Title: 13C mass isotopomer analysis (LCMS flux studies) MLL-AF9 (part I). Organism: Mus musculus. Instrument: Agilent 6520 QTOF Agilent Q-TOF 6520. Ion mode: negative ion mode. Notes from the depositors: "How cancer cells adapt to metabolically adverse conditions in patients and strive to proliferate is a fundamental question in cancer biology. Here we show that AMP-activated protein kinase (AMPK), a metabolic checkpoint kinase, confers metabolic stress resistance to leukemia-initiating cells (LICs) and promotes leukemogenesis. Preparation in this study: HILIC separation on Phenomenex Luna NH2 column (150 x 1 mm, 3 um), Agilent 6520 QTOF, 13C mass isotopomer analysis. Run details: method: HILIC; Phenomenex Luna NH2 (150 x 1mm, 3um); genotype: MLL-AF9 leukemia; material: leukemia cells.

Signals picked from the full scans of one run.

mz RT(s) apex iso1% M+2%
395.255 873 1.1e4 26 23
984.465 873 8.1e3 54 18
824.380 874 4.3e4 44 13
228.098 875 1.0e4 16 -
288.065 875 9.1e3 - -
854.389 875 8.3e3 49 15
344.030 875 6.6e3 - -
306.075 876 1.6e6 13 7
272.088 876 6.8e4 13 -
128.034 876 1.4e4 - -
635.142 876 1.2e4 31 20
651.107 876 1.0e4 32 20
379.998 876 8.5e3 16 48
160.006 876 5.6e3 - -
328.057 877 3.7e4 15 11
143.045 877 1.8e4 - -
366.042 877 5.9e3 27 -
254.077 878 8.3e3 18 -
260.087 878 7.7e3 - -
274.087 884 7.3e3 - -
353.048 886 3.5e4 - -
354.052 886 1.7e4 - -
454.110 889 1.6e4 27 14
259.127 889 5.9e3 - -
251.059 889 5.6e3 - -
318.075 891 2.5e4 19 9
245.113 893 1.1e4 - -
229.133 894 1.2e4 - -
293.112 895 6.4e3 17 -
231.097 896 6.5e3 - -
203.066 898 5.9e3 - -
519.109 900 6.1e3 - -
257.077 901 1.2e4 - -
243.062 903 1.1e4 15 -
233.076 903 6.9e3 - -
188.056 904 4.3e4 - -
231.062 904 2.3e4 - -
329.033 904 5.8e3 - -
218.066 905 2.6e4 16 30
261.072 905 1.5e4 16 23
